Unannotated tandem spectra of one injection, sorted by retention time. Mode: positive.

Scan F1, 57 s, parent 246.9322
mass: [90.902,140.996,143.012,143.983,159.007,168.919,168.990,171.904,186.927,187.002]
abundance: [14,17,42,53,100,21,28,34,56,48]

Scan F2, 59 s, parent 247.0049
mass: [125.002,140.998,143.012,143.985,153.894,159.008,168.919,171.904,186.928,187.004]
abundance: [42,25,65,25,31,100,35,41,58,54]

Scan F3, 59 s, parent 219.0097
mass: [97.005,122.986,140.951,140.992,142.975,143.986,152.970,158.958,159.006,219.010]
abundance: [13,22,11,25,13,67,19,20,100,20]

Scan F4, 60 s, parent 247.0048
mass: [125.000,140.997,143.012,143.982,153.892,159.007,168.992,171.904,186.929,187.003]
abundance: [24,22,51,37,22,100,29,39,50,80]

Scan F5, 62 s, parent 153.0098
mass: [78.997,79.022,88.992,97.007,101.014,104.996,109.012,122.968,140.982,141.017]
abundance: [38,19,17,100,34,13,17,28,35,20]

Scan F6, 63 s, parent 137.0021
mass: [77.988,86.004,86.992,92.986,95.010,95.998,104.014,107.002,116.004,125.011]
abundance: [23,36,67,10,100,60,47,15,30,11]

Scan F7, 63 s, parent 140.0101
mass: [78.980,78.996,83.001,97.008,98.983,99.003,101.005,108.989,127.000,127.987]
abundance: [24,52,23,100,18,73,27,22,26,27]

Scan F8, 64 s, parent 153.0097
mass: [78.995,79.021,88.994,97.006,104.995,108.987,110.018,118.017,123.008,140.980]
abundance: [38,23,37,100,50,25,34,27,31,32]

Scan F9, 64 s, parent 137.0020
mass: [77.987,86.001,86.992,95.009,95.999,99.006,104.015,106.976,106.999,116.004]
abundance: [54,36,97,77,100,18,37,9,15,38]

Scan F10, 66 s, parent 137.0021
mass: [77.987,86.004,86.977,86.992,87.931,87.994,95.008,95.998,104.014,116.004]
abundance: [42,23,11,69,8,13,100,95,41,9]

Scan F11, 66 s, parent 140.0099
mass: [76.961,78.995,79.023,88.999,97.007,110.944,115.016,116.967,124.965,125.005]
abundance: [21,79,38,36,54,25,21,25,100,22]

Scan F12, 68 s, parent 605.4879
mass: [137.922,152.948,155.933,170.958,188.967,247.935,545.488,545.993,565.961,575.498]
abundance: [11,57,12,91,20,10,100,22,9,12]

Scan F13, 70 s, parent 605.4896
mass: [137.924,152.946,155.934,170.957,188.968,545.492,545.994,565.969,566.483,575.497]
abundance: [17,51,12,100,21,82,16,15,12,22]

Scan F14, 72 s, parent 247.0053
mass: [140.997,143.012,143.984,153.893,159.006,168.918,168.993,171.902,186.929,187.004]
abundance: [31,60,27,30,100,18,56,20,55,64]

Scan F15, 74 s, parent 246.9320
mass: [140.995,143.011,143.983,153.893,159.008,168.917,171.906,186.931,187.002,189.916]
abundance: [19,34,33,21,100,28,25,48,46,19]

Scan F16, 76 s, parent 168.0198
mass: [69.997,91.984,100.000,101.007,101.998,108.016,109.005,110.008,111.003,138.018]
abundance: [15,17,37,25,69,100,27,28,18,33]

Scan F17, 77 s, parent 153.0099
mass: [78.995,90.978,97.007,101.015,110.018,122.969,123.009,139.001,140.981,141.016]
abundance: [20,29,100,50,50,21,26,18,16,21]

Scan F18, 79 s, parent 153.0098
mass: [78.996,88.993,90.979,97.008,101.013,104.994,123.007,140.981,141.017,141.987]
abundance: [51,17,22,100,33,32,67,47,55,25]

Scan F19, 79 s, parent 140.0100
mass: [80.989,88.997,97.006,98.007,99.000,101.998,109.993,110.010,117.012,124.963]
abundance: [13,20,100,26,49,21,17,45,16,18]

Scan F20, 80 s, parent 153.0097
mass: [78.994,90.982,97.006,101.014,104.995,108.990,110.018,140.980,141.017,141.991]
abundance: [25,16,100,19,45,30,27,31,34,26]

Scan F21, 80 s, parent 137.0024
mass: [77.987,86.003,86.977,86.992,95.010,95.998,99.005,104.015,116.002,125.011]
abundance: [51,20,15,64,100,97,12,55,18,13]

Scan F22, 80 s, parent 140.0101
mass: [78.996,88.989,97.008,109.985,115.021,120.990,124.966,125.004,125.979,136.973]
abundance: [16,19,100,22,15,14,20,21,17,13]

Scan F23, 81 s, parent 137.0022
mass: [74.976,76.999,77.988,86.004,86.994,87.998,95.009,95.998,97.013,104.014]
abundance: [8,11,35,30,100,13,69,72,9,54]

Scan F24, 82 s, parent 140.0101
mass: [93.985,97.007,99.003,104.962,106.956,110.009,118.006,124.967,125.002,127.954]
abundance: [8,100,19,8,14,11,9,14,14,11]

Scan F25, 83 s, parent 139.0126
mass: [78.996,88.988,95.011,95.997,97.007,99.000,108.991,109.010,120.993,124.970]
abundance: [17,9,11,7,100,5,4,6,6,4]

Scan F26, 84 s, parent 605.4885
mass: [152.947,155.932,170.958,171.959,173.940,188.970,545.489,546.001,565.960,575.491]
abundance: [51,20,100,12,14,20,92,28,13,29]

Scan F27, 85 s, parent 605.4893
mass: [152.948,155.933,170.958,171.959,188.967,321.934,545.488,545.988,546.490,575.501]
abundance: [42,11,100,13,32,12,73,14,15,10]

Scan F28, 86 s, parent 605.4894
mass: [152.948,155.935,170.957,173.943,188.969,247.931,321.929,545.489,545.993,575.488]
abundance: [65,28,100,15,21,17,16,57,26,16]

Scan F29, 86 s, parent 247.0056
mass: [125.003,143.013,143.983,153.894,159.006,168.918,168.993,171.904,186.929,187.002]
abundance: [29,36,36,30,100,25,30,31,62,81]

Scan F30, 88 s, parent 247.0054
mass: [125.001,140.997,143.013,143.984,159.008,168.919,168.992,171.905,186.927,187.002]
abundance: [28,30,59,45,100,25,23,24,45,65]

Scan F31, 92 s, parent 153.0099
mass: [74.930,78.996,97.006,101.011,109.012,118.017,123.009,140.980,141.017,141.989]
abundance: [31,66,100,27,41,55,42,48,52,22]

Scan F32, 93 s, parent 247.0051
mass: [90.903,125.002,143.012,143.984,153.893,159.007,168.991,171.904,186.930,187.004]
abundance: [28,25,58,46,28,100,31,43,47,66]

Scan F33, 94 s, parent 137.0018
mass: [78.990,86.006,86.992,95.010,95.997,102.001,104.015,107.001,116.007,125.011]
abundance: [7,24,90,100,75,13,48,7,23,12]

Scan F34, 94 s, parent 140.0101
mass: [78.997,88.994,97.008,99.002,101.004,104.961,110.008,111.973,119.013,124.967]
abundance: [37,11,100,38,15,20,19,12,20,21]

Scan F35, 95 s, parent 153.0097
mass: [78.997,97.007,101.014,108.989,118.017,122.967,123.008,139.003,141.015,141.990]
abundance: [33,100,21,11,10,23,15,12,14,27]

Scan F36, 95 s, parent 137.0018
mass: [77.987,86.004,86.992,95.010,95.998,97.001,100.990,102.952,104.015,116.006]
abundance: [14,48,85,74,100,13,9,13,31,44]

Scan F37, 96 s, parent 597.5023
mass: [152.950,170.960,243.131,395.486,451.499,498.485,528.493,528.996,537.511,545.968]
abundance: [9,9,9,10,12,9,100,21,11,9]

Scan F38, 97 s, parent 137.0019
mass: [77.986,78.977,78.996,86.004,86.993,95.009,95.999,99.003,104.014,116.006]
abundance: [15,8,12,41,51,100,52,6,55,15]

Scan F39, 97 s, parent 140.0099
mass: [88.000,97.008,99.004,101.978,104.956,116.970,124.965,125.004,125.981,133.004]
abundance: [23,63,100,13,9,19,28,11,16,12]

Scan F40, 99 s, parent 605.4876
mass: [152.947,155.934,170.957,171.956,188.966,321.934,545.492,545.990,565.976,575.483]
abundance: [43,32,52,12,21,12,100,16,13,12]

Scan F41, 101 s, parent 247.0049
mass: [125.002,143.011,143.983,153.893,159.008,168.919,168.991,171.904,186.928,187.003]
abundance: [22,29,30,27,100,54,35,49,78,85]

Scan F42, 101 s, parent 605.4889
mass: [152.947,155.933,170.957,173.945,188.967,490.485,527.473,545.487,545.987,566.476]
abundance: [62,29,84,15,25,15,15,100,43,23]

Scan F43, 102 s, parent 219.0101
mass: [99.006,140.995,143.932,143.984,145.978,159.007,161.003,174.993,201.005,219.009]
abundance: [8,12,6,45,8,100,5,5,6,8]

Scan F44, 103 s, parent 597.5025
mass: [136.977,154.988,155.938,498.481,519.497,528.500,529.001,537.502,545.963,565.951]
abundance: [12,9,7,7,25,100,19,24,9,13]

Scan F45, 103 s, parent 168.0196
mass: [92.993,100.002,100.990,101.005,101.997,102.968,108.017,109.009,111.002,138.018]
abundance: [31,72,29,42,59,23,65,41,34,100]

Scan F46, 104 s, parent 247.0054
mass: [125.001,143.013,143.982,153.895,159.007,168.917,168.991,171.903,186.929,187.002]
abundance: [22,37,21,16,100,20,26,33,50,49]

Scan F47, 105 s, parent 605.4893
mass: [137.922,152.947,155.933,170.958,172.954,173.945,545.494,545.991,546.492,565.970]
abundance: [18,48,20,100,16,15,81,23,19,15]

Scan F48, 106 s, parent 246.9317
mass: [90.904,140.999,143.011,143.984,153.896,159.006,168.918,171.904,186.927,187.004]
abundance: [26,27,95,26,25,100,40,32,73,75]

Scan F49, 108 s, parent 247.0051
mass: [125.001,143.011,143.984,153.895,159.007,168.918,168.993,171.904,186.929,187.002]
abundance: [28,43,42,26,100,33,39,40,96,89]

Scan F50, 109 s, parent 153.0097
mass: [78.996,97.008,101.014,104.994,106.974,110.017,118.016,122.969,123.009,141.013]
abundance: [38,100,41,9,16,12,12,9,22,20]

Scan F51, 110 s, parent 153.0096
mass: [78.996,90.980,97.009,101.014,104.996,108.993,109.011,110.020,140.980,141.014]
abundance: [42,14,100,17,12,15,15,12,17,20]

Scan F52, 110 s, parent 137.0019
mass: [77.987,80.011,86.004,86.992,87.928,95.010,95.896,95.998,104.014,116.004]
abundance: [14,11,36,92,8,100,9,73,55,16]

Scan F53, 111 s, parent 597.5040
mass: [442.490,451.490,472.491,507.499,519.487,528.496,529.001,537.467,537.509,565.969]
abundance: [12,10,9,12,25,100,22,9,13,9]

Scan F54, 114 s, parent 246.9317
mass: [125.001,140.995,143.011,143.983,159.007,168.917,168.992,171.904,186.928,187.002]
abundance: [16,17,34,44,100,34,31,29,40,52]

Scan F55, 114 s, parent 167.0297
mass: [85.999,90.949,95.010,100.001,101.999,108.016,110.999,118.919,138.990,155.025]
abundance: [77,41,39,100,61,56,63,38,66,56]

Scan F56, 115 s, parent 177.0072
mass: [86.003,86.996,95.009,96.004,104.014,105.012,116.006,117.004,125.012,126.010]
abundance: [27,17,100,21,39,10,19,16,10,10]

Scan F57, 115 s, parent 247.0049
mass: [125.002,140.996,143.013,143.982,153.895,159.007,168.919,171.904,186.929,187.002]
abundance: [51,33,70,48,38,100,47,53,79,92]

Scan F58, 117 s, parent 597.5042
mass: [154.988,451.493,498.498,519.494,528.498,528.993,529.509,537.502,565.941,565.973]
abundance: [11,13,13,23,100,18,15,17,7,11]

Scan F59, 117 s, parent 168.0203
mass: [79.022,88.009,91.985,100.001,101.004,101.997,108.017,109.007,138.020,155.018]
abundance: [10,10,24,52,28,46,100,30,28,11]

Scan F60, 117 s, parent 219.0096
mass: [97.005,98.001,107.007,125.973,140.994,143.935,143.984,153.975,158.951,159.008]
abundance: [13,8,6,6,24,6,18,6,7,100]

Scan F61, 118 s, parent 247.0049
mass: [125.002,143.012,143.982,153.895,159.007,168.917,168.992,171.905,186.929,187.002]
abundance: [31,59,43,32,100,42,24,58,92,63]

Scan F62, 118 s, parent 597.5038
mass: [173.000,247.932,451.491,507.506,519.491,519.998,528.496,528.994,537.501,565.970]
abundance: [16,10,12,11,19,8,100,11,11,10]

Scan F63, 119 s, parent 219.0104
mass: [97.007,99.000,109.089,122.982,140.995,141.989,143.983,145.103,158.952,159.007]
abundance: [11,9,6,11,11,5,64,5,14,100]

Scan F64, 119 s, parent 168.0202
mass: [91.987,92.993,95.017,100.001,101.001,101.998,102.998,108.017,109.008,138.019]
abundance: [14,13,11,45,30,27,11,100,37,42]

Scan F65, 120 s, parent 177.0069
mass: [86.002,86.995,87.998,95.009,96.006,104.014,105.012,116.005,117.005,126.009]
abundance: [36,12,9,100,27,39,17,28,13,8]

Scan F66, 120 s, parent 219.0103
mass: [97.010,99.001,122.983,125.969,140.996,143.983,153.928,159.008,201.000,219.011]
abundance: [9,7,13,8,17,54,6,100,12,21]

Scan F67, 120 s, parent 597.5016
mass: [172.994,280.976,498.499,507.508,519.492,528.498,528.996,537.500,545.484,565.968]
abundance: [10,12,12,13,32,100,26,13,10,9]

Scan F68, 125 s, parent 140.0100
mass: [78.997,80.991,88.991,90.988,97.007,99.003,117.013,119.011,124.965,125.001]
abundance: [9,16,32,9,53,100,21,12,12,13]

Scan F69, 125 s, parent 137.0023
mass: [76.997,77.989,86.003,86.992,87.929,95.009,95.999,99.005,104.011,125.009]
abundance: [13,41,38,98,13,100,96,15,44,12]

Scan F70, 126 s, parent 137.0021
mass: [77.990,86.003,86.992,95.010,95.999,97.003,104.015,116.006,118.000,125.011]
abundance: [13,25,59,100,87,10,30,21,6,11]

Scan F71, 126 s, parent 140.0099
mass: [78.996,80.990,97.008,98.003,98.983,99.002,110.006,117.016,124.962,127.954]
abundance: [68,51,100,18,20,49,28,18,81,22]

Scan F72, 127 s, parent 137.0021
mass: [76.997,77.987,86.003,86.993,87.929,95.009,96.000,97.005,104.014,116.007]
abundance: [8,24,47,78,11,100,76,8,50,14]

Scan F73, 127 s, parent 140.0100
mass: [78.996,80.996,88.990,90.987,97.007,99.003,109.978,110.011,117.015,124.964]
abundance: [30,34,19,16,100,95,15,18,17,65]

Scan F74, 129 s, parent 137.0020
mass: [77.987,86.003,86.992,87.997,95.009,95.998,96.999,104.013,116.005,125.014]
abundance: [13,30,63,6,100,44,10,39,10,7]

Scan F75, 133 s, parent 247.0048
mass: [90.904,143.012,143.986,153.893,159.007,168.918,168.994,171.902,186.929,187.003]
abundance: [12,27,28,21,100,35,20,17,47,59]

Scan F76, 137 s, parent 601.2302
mass: [119.085,131.050,137.061,138.064,147.081,163.076,175.075,176.079,325.140,343.157]
abundance: [5,5,69,4,7,9,100,10,6,11]

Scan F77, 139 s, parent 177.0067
mass: [86.003,95.009,96.006,104.014,105.012,116.005,117.005,125.012,146.007,147.007]
abundance: [29,100,38,57,9,23,22,11,9,10]

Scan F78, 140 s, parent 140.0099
mass: [78.995,80.995,97.009,99.003,117.011,119.014,122.018,122.985,124.965,125.974]
abundance: [60,39,100,81,46,26,16,17,65,49]

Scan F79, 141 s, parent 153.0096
mass: [78.996,97.007,104.994,108.991,109.014,110.017,118.017,122.969,140.980,141.016]
abundance: [63,100,24,19,25,18,34,46,19,23]

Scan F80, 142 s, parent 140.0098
mass: [78.997,80.991,97.008,99.001,101.994,106.953,110.008,117.015,119.016,124.965]
abundance: [47,50,75,100,16,17,28,19,17,47]

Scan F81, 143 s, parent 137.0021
mass: [77.988,86.003,86.993,95.009,95.999,97.006,104.015,108.010,116.006,125.009]
abundance: [39,25,95,92,100,7,64,7,40,8]

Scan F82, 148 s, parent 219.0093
mass: [97.011,99.002,108.011,120.980,125.970,133.921,140.998,143.984,159.008,219.011]
abundance: [13,8,10,9,7,6,13,38,100,11]

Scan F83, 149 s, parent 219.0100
mass: [91.051,97.008,122.985,134.956,143.930,143.983,145.984,150.005,159.006,219.009]
abundance: [5,6,5,7,7,13,8,5,100,14]

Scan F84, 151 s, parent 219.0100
mass: [92.058,99.001,122.986,134.956,140.996,143.983,158.956,159.007,201.000,219.011]
abundance: [6,6,9,9,8,40,10,100,8,18]

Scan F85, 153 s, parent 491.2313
mass: [79.020,159.119,187.148,271.060,299.055,300.058,314.081,329.103,330.105,331.113]
abundance: [6,5,2,2,39,3,10,100,11,3]

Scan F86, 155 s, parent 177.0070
mass: [86.004,86.998,95.009,96.003,104.014,116.005,117.003,125.010,126.010,147.007]
abundance: [30,12,100,30,51,26,18,13,12,13]

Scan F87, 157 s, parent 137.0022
mass: [76.997,77.987,86.002,86.993,95.009,95.998,96.998,104.016,107.004,116.006]
abundance: [13,40,39,100,90,93,12,34,8,12]

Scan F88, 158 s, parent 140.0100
mass: [78.997,80.994,88.998,97.009,97.983,99.002,110.009,118.999,124.966,125.001]
abundance: [19,24,21,100,15,70,33,42,67,18]

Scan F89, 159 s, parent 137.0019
mass: [77.987,78.986,86.004,86.993,87.999,95.009,95.999,97.002,104.014,109.988]
abundance: [23,6,31,49,5,100,94,7,37,6]

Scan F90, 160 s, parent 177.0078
mass: [86.003,86.993,91.056,95.009,96.006,97.004,104.015,116.005,117.005,125.011]
abundance: [19,20,13,100,19,10,40,18,13,13]

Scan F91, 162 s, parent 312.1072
mass: [86.003,104.014,105.070,125.010,134.978,152.990,170.999,212.993,225.088,234.095]
abundance: [26,29,42,37,100,80,51,42,40,32]

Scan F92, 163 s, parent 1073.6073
mass: [257.153,285.190,373.199,374.203,391.212,720.896,721.416,721.910,722.415,745.400]
abundance: [7,6,100,26,18,6,14,13,6,8]

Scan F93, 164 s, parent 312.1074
mass: [98.975,105.072,116.008,121.098,134.979,152.990,170.997,176.989,212.994,235.101]
abundance: [19,21,30,20,100,43,33,21,34,20]

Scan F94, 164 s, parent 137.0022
mass: [77.987,79.016,86.003,86.991,87.988,95.009,95.999,97.002,104.015,116.006]
abundance: [26,8,36,33,9,100,71,10,41,29]

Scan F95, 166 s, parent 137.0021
mass: [76.996,77.987,86.004,86.993,87.997,95.010,95.999,97.004,104.015,116.005]
abundance: [11,9,14,100,11,68,59,6,23,23]

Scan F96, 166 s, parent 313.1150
mass: [95.009,98.975,105.071,116.985,119.087,134.976,152.988,171.000,176.993,195.000]
abundance: [50,83,56,66,57,60,100,57,57,84]

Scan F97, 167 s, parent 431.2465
mass: [79.019,81.067,119.087,133.097,147.115,173.141,192.931,221.121,277.175,305.212]
abundance: [100,12,24,20,15,15,13,28,12,20]

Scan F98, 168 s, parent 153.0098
mass: [78.995,90.982,97.008,104.996,108.991,123.012,123.973,138.999,140.982,141.015]
abundance: [55,25,100,49,48,29,25,35,28,39]

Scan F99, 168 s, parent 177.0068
mass: [86.002,86.995,95.009,96.004,104.014,116.006,117.004,118.001,126.009,147.007]
abundance: [32,19,100,35,54,31,31,12,13,15]

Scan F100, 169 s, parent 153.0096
mass: [78.994,90.979,97.008,101.014,104.994,106.971,108.988,110.018,127.001,141.016]
abundance: [30,13,100,11,11,14,13,14,17,19]

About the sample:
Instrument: Maxis II HD Bruker q-TOF
Run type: standard
Dataset: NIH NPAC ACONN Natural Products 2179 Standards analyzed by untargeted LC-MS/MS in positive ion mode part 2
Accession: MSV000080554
